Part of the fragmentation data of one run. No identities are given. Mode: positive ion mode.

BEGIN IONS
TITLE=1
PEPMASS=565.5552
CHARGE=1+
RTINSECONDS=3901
253.190 218
281.283 589
282.279 151
291.285 224
297.282 196
299.297 203
309.330 982
310.309 133
327.327 242
536.672 766
537.673 745
546.653 542
547.668 999
548.575 174
END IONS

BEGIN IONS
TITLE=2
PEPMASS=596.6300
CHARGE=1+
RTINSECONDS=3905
173.068 90
201.087 264
240.243 62
268.241 221
296.320 279
324.342 148
521.750 79
538.723 83
543.661 72
560.766 144
561.747 233
577.778 170
578.702 859
579.752 999
END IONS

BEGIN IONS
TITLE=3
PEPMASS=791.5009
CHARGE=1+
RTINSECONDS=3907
95.086 29
109.101 26
124.999 24
146.982 45
184.073 999
185.077 157
186.077 60
262.252 24
264.268 62
322.012 29
651.531 50
668.630 172
END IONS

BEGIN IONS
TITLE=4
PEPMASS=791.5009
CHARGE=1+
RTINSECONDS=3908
184.081 199
322.092 148
323.026 91
435.498 280
436.500 817
605.642 106
606.669 168
607.680 672
612.811 132
651.684 999
668.771 587
733.682 79
774.675 603
775.608 336
END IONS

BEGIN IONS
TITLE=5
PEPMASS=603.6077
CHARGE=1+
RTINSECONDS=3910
365.368 98
379.401 90
393.417 122
407.432 124
421.428 126
435.436 119
449.503 125
463.500 147
477.520 134
491.528 94
505.574 103
519.602 139
567.661 105
585.696 999
END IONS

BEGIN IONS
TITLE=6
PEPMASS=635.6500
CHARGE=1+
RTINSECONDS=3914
264.249 119
265.245 220
266.246 150
267.226 32
268.264 45
269.278 29
283.265 22
603.718 22
605.730 103
615.733 33
616.889 88
617.742 999
618.634 62
END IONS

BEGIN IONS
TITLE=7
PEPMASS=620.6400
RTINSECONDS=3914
270.304 26
298.280 35
321.379 53
354.438 80
560.798 25
562.731 61
564.665 23
584.703 81
585.830 38
588.694 22
590.853 28
592.772 708
602.721 999
603.662 143
END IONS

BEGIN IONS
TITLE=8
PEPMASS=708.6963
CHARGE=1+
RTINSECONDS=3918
184.118 109
409.476 212
411.396 101
603.703 130
621.754 186
632.800 434
650.777 886
651.637 318
652.640 501
663.706 142
673.850 219
689.824 239
690.821 999
691.745 978
END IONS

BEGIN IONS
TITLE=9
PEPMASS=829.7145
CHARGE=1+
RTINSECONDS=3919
184.027 999
184.893 26
687.806 27
688.760 375
769.843 29
797.875 23
811.107 51
811.870 425
END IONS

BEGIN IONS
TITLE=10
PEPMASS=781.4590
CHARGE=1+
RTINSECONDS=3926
340.046 160
389.440 428
407.433 999
408.036 30
640.821 29
656.762 32
657.845 29
664.843 21
725.609 39
763.060 52
764.318 375
END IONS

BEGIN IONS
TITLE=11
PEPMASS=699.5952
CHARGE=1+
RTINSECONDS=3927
269.309 51
357.316 458
375.341 158
385.370 24
429.374 999
430.004 41
447.371 36
681.651 537
END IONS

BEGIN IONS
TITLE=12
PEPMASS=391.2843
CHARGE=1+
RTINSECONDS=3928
71.093 81
113.091 304
149.005 885
167.000 200
260.035 24
261.134 211
279.196 999
373.334 116
END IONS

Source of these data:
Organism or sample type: Homo sapiens
Mass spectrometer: LTQ Orbitrap Velos
This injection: treatment: icMERS-CoV infection; material: primary lung fibroblasts; time: 12 h; method: lipidomics LC-MS/MS, HSST3 column, positive mode
Project: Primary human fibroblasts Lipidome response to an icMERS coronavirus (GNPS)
